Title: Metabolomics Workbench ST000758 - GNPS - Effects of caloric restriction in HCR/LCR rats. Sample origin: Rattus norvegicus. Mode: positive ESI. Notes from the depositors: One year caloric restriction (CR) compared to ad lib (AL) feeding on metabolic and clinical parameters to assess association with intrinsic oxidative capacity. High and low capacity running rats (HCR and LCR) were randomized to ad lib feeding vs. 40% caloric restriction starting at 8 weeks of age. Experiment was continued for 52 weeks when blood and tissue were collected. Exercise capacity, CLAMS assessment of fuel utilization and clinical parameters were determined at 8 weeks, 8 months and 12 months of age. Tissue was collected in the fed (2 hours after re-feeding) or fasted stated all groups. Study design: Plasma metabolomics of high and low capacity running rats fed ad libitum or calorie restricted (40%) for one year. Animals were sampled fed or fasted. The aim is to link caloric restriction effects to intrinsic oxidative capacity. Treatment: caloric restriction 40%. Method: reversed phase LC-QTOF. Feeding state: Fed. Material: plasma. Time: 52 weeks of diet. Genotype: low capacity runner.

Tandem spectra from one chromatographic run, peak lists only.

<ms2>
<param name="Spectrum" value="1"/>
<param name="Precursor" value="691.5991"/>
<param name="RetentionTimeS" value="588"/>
<productMz>135.117 147.114 149.136 161.134 175.150 179.141 203.181 217.204 229.195 243.208 257.226 261.260 275.276 277.215 287.272 295.227 305.244 315.297 321.241 322.250 323.255 369.351 370.354 371.359 397.381 631.566 674.511 674.548 674.690 691.598</productMz>
<int>23 25 16 32 23 21 14 34 21 32 14 24 26 71 23 194 49 21 14 43 82 256 131 67 675 39 18 22 53 1000</int>
</ms2>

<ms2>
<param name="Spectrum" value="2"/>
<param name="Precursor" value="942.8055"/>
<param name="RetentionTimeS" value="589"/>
<productMz>201.163 267.209 269.225 277.214 285.221 287.236 337.272 339.290 369.354 579.524 597.483 605.547 613.483 615.494 617.505 621.485 623.500 625.521 629.545 631.561 641.511 643.467 643.523 645.486 645.539 647.504 669.543 907.773 925.775 939.729</productMz>
<int>45 57 33 56 50 30 111 85 71 38 223 113 69 195 45 487 889 86 71 170 66 45 173 121 81 41 44 261 1000 37</int>
</ms2>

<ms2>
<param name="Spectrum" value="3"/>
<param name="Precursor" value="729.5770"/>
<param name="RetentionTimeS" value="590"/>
<productMz>301.207 343.229 369.358 370.347 370.384 397.389 669.560 711.563 727.206</productMz>
<int>57 104 125 34 46 35 1000 155 48</int>
</ms2>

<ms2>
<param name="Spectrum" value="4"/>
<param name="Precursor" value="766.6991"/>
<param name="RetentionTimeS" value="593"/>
<productMz>102.128 155.146 369.346 465.389 467.406 493.423 495.433 509.446 521.453 523.468 549.486 551.500 577.516 579.529 581.551 605.536 605.562 731.758 748.665 748.745 764.222 766.692</productMz>
<int>153 7 11 27 160 210 46 6 59 42 29 45 146 6 6 14 8 6 5 5 5 1000</int>
</ms2>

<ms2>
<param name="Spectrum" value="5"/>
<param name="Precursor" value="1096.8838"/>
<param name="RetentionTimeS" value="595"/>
<productMz>59.064 119.084 257.211 259.241 279.093 321.247 367.335 369.350 369.384 383.319 391.282 415.208 432.231 432.248 671.560 689.608 706.541 706.608 742.998 824.672 923.687 1043.888 1061.815 1061.889 1061.933 1079.862 1096.874</productMz>
<int>12 7 13 13 13 41 77 320 8 12 24 26 12 27 26 39 11 269 11 23 55 19 13 52 7 20 1000</int>
</ms2>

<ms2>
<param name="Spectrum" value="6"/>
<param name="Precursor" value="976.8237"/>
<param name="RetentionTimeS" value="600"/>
<productMz>88.115 100.114 102.128 369.349 370.362 371.359 517.417 573.458 576.517 586.619 590.461 603.528 605.467 605.490 605.549 619.478 622.490 649.626 659.602 661.604 672.457 675.553 872.689 894.672 899.775 916.650 916.711 923.750 941.746 941.799 941.825 959.726 959.759 959.827 959.856 976.815</productMz>
<int>14 19 10 73 8 11 7 16 26 12 19 12 18 27 9 6 19 10 6 6 8 8 7 7 7 22 17 15 7 30 7 10 8 8 19 1000</int>
</ms2>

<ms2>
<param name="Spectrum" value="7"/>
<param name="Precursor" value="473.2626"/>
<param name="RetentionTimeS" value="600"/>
<productMz>59.064 88.114 413.262 413.282</productMz>
<int>753 27 1000 176</int>
</ms2>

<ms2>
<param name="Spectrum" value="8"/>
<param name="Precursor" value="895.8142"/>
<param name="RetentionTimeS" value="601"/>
<productMz>201.163 267.211 268.214 285.221 286.225 313.273 314.278 337.274 338.276 549.483 550.489 573.487 574.489 575.502 576.506 596.475 597.485 598.490 600.501 621.485 622.489 623.502 624.508 860.719 878.729 892.879</productMz>
<int>34 42 25 64 31 70 35 51 30 45 75 73 124 571 1000 30 124 223 26 141 323 23 54 33 402 44</int>
</ms2>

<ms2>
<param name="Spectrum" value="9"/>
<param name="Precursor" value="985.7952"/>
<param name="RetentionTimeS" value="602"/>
<productMz>59.063 88.116 147.109 277.220 339.282 367.330 368.340 369.338 369.355 370.347 599.511 604.531 606.555 616.495 623.486 623.514 625.530 664.576 880.761 884.753 900.702 900.741 903.724 908.779 925.678 925.720 941.664 941.731 950.816 968.788 968.819 982.658 982.735 985.788</productMz>
<int>34 6 7 9 12 5 8 5 27 8 44 14 14 7 51 14 7 7 8 8 44 34 40 17 131 6 17 17 68 30 48 9 13 1000</int>
</ms2>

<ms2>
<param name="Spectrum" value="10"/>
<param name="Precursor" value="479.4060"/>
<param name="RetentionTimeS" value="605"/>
<productMz>88.114 89.117</productMz>
<int>1000 225</int>
</ms2>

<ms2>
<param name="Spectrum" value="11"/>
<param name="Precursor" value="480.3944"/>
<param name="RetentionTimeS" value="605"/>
<productMz>88.113 89.117 90.088 90.118 102.129 223.065 344.932 355.070 371.112 390.991 445.356 463.128 480.394</productMz>
<int>1000 303 26 39 68 41 31 83 42 22 23 35 625</int>
</ms2>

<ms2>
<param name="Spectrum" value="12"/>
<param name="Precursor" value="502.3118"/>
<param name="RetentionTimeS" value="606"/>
<productMz>88.113 229.183 291.240 359.209 369.338 369.356 467.340 467.399 467.433 485.315 485.354 502.318</productMz>
<int>325 70 90 112 13 89 28 14 43 73 44 1000</int>
</ms2>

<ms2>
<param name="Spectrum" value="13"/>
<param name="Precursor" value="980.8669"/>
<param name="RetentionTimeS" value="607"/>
<productMz>102.129 291.234 369.349 655.497 931.796 945.705 945.818 963.725</productMz>
<int>410 78 115 79 73 37 114 1000</int>
</ms2>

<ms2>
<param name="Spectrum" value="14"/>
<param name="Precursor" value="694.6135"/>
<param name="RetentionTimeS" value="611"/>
<productMz>153.092 219.140 265.251 417.338 457.365 471.383 485.394 527.446 579.531 677.585 694.610</productMz>
<int>33 31 20 25 66 33 21 21 1000 158 571</int>
</ms2>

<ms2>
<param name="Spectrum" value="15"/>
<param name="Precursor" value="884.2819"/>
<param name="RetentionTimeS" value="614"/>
<productMz>261.219 263.238 313.273 337.276 339.292 537.483 549.490 551.491 551.508 561.481 563.501 573.482 575.498 577.509 578.817 579.821 580.827 581.831 582.831 585.487 587.499 589.521 591.523 597.482 599.500 601.512 610.870 611.502 611.875 612.883 613.893 625.514 855.739 866.834 867.744 884.280</productMz>
<int>7 11 8 13 9 16 7 8 7 17 59 42 87 32 23 241 238 95 9 36 61 46 9 24 93 60 8 28 128 116 46 15 21 22 71 1000</int>
</ms2>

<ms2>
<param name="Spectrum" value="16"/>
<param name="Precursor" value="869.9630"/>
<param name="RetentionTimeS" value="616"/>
<productMz>184.074 311.266 369.349 483.340 535.494 549.479 551.503 563.503 575.517 596.516 597.472 613.494 782.557 782.588 811.627 852.666</productMz>
<int>255 128 93 159 168 396 1000 172 58 118 177 120 844 203 206 211</int>
</ms2>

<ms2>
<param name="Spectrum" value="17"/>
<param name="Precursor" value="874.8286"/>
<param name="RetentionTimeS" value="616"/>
<productMz>261.221 263.236 264.240 313.273 573.484 574.489 575.499 576.505 577.508 578.520 579.524 599.501 600.505 601.509 602.521 603.524 839.735 856.744 857.747 871.952</productMz>
<int>24 39 32 21 70 207 534 946 1000 180 191 194 672 794 96 118 87 22 735 58</int>
</ms2>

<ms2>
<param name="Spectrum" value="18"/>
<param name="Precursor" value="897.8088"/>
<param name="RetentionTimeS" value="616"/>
<productMz>201.165 239.235 267.210 285.222 286.225 287.237 293.225 311.235 312.240 313.274 314.277 339.290 340.293 550.481 551.502 552.506 575.499 576.506 577.517 578.521 597.483 598.490 599.504 600.507 601.519 623.501 624.505 862.733 877.717 880.745 894.893</productMz>
<int>43 37 40 50 36 30 35 50 31 127 57 51 32 40 677 1000 234 427 550 926 95 222 66 111 32 360 885 37 67 630 46</int>
</ms2>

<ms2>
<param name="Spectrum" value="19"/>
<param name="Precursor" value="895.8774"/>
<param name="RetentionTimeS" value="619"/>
<productMz>88.113 325.092 369.353 551.501 575.485 576.490 577.520 578.380 579.528 580.535 591.810 592.838 593.835 595.841 607.858 623.504 623.528 813.674 835.530 839.698 848.648 848.679 860.588 860.704 877.563 877.745 878.709 879.726</productMz>
<int>147 74 111 1000 134 104 149 89 89 223 85 100 322 96 132 242 93 123 71 72 72 186 73 290 73 147 473 183</int>
</ms2>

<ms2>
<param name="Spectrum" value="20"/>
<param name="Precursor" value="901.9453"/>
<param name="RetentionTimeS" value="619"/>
<productMz>59.063 576.505 577.510 578.513 596.856 597.862 598.867 599.498 600.503 601.509 602.516 603.524 604.528 605.541 606.542 612.884 613.889 614.893 626.516 627.524 628.528 866.751 884.767 898.904</productMz>
<int>35 63 75 70 89 774 58 109 377 748 1000 904 829 155 111 52 427 30 33 89 89 97 852 31</int>
</ms2>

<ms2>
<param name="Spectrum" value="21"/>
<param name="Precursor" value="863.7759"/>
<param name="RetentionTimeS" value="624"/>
<productMz>59.062 239.237 263.232 313.270 369.346 547.459 549.487 551.497 563.500 564.506 565.505 566.515 568.534 573.693 575.500 576.501 577.514 578.517 580.506 581.509 588.509 589.510 590.526 591.527 603.531 604.531 605.530 606.533 607.525 846.758 848.773 863.773</productMz>
<int>23 16 6 10 10 12 88 101 22 33 13 20 6 9 140 7 104 12 6 19 6 13 17 7 56 23 8 19 15 12 12 1000</int>
</ms2>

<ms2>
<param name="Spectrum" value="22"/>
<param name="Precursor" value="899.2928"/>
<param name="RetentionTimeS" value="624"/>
<productMz>203.179 269.226 287.237 313.273 339.289 551.502 575.501 576.505 577.518 578.522 579.531 597.489 599.502 600.503 601.517 625.517 626.520 881.758 882.760</productMz>
<int>42 55 90 80 62 38 117 35 1000 310 42 24 223 79 45 304 116 168 117</int>
</ms2>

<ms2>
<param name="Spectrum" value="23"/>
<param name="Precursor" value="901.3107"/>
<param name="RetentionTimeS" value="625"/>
<productMz>265.253 339.290 577.518 578.519 579.524 600.506 601.518 602.522 603.533 604.536 627.524 883.768 884.774 901.319</productMz>
<int>25 24 36 88 85 22 1000 535 481 286 39 104 105 36</int>
</ms2>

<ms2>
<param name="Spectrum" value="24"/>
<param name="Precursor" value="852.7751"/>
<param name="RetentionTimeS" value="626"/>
<productMz>266.255 549.479 550.485 550.503 551.499 552.495 553.508 554.513 555.514 575.496 575.521 576.500 576.541 577.508 578.511 579.514 580.533 581.527 604.526 606.535 801.620 817.665 835.674 835.756 850.053 852.781</productMz>
<int>6 6 11 13 43 52 107 100 48 11 5 51 6 102 204 154 26 30 6 9 7 8 6 16 7 1000</int>
</ms2>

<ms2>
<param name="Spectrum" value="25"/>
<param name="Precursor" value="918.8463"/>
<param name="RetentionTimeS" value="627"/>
<productMz>88.113 612.883 613.888 614.894 615.897 918.847</productMz>
<int>23 136 1000 358 27 65</int>
</ms2>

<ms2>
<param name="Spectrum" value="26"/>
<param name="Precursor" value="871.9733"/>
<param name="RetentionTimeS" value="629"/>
<productMz>184.070 537.488 573.510 575.497 576.514 600.517 784.575 854.744</productMz>
<int>293 1000 344 345 518 264 504 420</int>
</ms2>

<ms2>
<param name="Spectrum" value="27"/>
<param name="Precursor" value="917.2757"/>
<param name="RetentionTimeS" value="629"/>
<productMz>610.897 611.877 612.881 613.888 614.893 914.389</productMz>
<int>39 258 1000 785 172 41</int>
</ms2>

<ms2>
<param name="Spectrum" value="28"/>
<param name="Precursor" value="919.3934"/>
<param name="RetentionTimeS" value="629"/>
<productMz>612.883 613.888 614.891 615.898 916.401</productMz>
<int>109 785 1000 147 32</int>
</ms2>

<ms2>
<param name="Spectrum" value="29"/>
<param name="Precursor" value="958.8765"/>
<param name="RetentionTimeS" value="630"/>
<productMz>59.062 88.114 102.129 369.358 654.614 955.792 958.868</productMz>
<int>10 16 181 5 13 6 1000</int>
</ms2>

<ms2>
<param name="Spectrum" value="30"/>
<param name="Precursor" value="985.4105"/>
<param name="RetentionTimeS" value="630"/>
<productMz>88.113 89.118 102.129 103.132 369.358 982.242 985.407</productMz>
<int>135 5 65 5 6 8 1000</int>
</ms2>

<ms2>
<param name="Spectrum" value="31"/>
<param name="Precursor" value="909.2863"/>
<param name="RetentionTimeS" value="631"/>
<productMz>88.114 102.128 263.240 265.251 339.289 551.506 575.500 575.519 577.520 579.522 599.502 601.519 602.876 603.534 603.822 604.798 604.836 605.546 605.837 606.846 607.852 608.857 609.861 609.894 610.872 611.874 612.882 627.530 629.546 865.771 883.756 883.782 900.792 900.831 905.883 909.290</productMz>
<int>10 28 19 17 20 18 18 7 70 25 140 186 8 213 14 9 118 70 133 129 117 124 94 10 47 34 28 73 10 22 17 40 32 9 9 1000</int>
</ms2>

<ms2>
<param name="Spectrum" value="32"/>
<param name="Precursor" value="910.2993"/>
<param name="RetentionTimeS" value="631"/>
<productMz>102.129 604.829 605.836 606.845 607.851 608.856 609.864 609.902 610.863 611.872 612.886 613.891 907.375 907.416 910.296</productMz>
<int>11 15 130 162 138 123 93 11 64 38 28 11 6 5 1000</int>
</ms2>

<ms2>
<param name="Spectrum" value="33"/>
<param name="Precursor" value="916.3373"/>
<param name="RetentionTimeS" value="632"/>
<productMz>610.868 611.876 612.883 613.889 614.893 916.333</productMz>
<int>54 543 503 202 23 1000</int>
</ms2>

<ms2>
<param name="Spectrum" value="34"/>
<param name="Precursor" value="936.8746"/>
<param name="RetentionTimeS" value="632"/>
<productMz>264.268 614.621 632.631 918.861 936.866</productMz>
<int>131 86 1000 59 249</int>
</ms2>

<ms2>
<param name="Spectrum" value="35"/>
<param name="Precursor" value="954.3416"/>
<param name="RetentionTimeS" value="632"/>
<productMz>59.062 59.069 194.217 264.265 339.286 395.362 579.542 599.500 600.503 601.497 603.524 604.530 604.562 605.531 607.544 607.556 608.575 614.610 626.533 627.542 628.529 632.635 633.641 653.564 654.544 656.570 657.564 657.584 918.846 936.803 936.855 936.890 937.760 937.802 937.834 954.343</productMz>
<int>64 30 31 127 41 44 53 136 102 54 102 165 41 41 68 95 209 96 55 42 62 553 84 57 310 309 114 57 266 200 371 201 34 359 51 1000</int>
</ms2>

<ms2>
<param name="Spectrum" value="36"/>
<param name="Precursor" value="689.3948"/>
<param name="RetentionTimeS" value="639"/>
<productMz>148.120 369.355 370.353</productMz>
<int>47 1000 217</int>
</ms2>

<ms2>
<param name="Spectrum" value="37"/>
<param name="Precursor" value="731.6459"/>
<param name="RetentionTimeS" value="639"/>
<productMz>59.062 88.118 184.071 369.351 370.359 731.640</productMz>
<int>281 17 131 18 35 1000</int>
</ms2>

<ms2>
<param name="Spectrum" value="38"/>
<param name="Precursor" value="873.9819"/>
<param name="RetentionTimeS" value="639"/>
<productMz>184.073 263.246 574.483 575.500 575.538 576.490 576.507 576.539 577.504 577.525 578.512 600.482 600.506 601.511 786.588 786.617 855.706 855.768 856.737</productMz>
<int>373 31 92 321 206 138 472 459 69 230 184 141 141 573 1000 214 168 168 336</int>
</ms2>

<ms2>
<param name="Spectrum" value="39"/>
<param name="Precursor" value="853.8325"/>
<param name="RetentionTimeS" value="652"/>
<productMz>551.500 552.504 579.530 580.535 608.572</productMz>
<int>357 587 493 1000 21</int>
</ms2>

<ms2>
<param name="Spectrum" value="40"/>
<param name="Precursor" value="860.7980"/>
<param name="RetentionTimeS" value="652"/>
<productMz>69.072 88.114 102.129 184.071 337.274 339.286 343.191 369.346 414.369 415.384 552.487 559.509 561.524 563.533 565.550 573.484 575.499 575.517 577.518 579.532 580.533 587.539 589.536 589.560 601.511 603.533 759.570 800.575 800.609 800.735 843.699 843.750 843.781 843.831 843.863 860.793</productMz>
<int>13 18 17 23 32 29 25 15 12 12 11 121 128 525 152 12 92 12 56 31 65 316 47 62 31 113 103 105 50 13 22 57 29 24 24 1000</int>
</ms2>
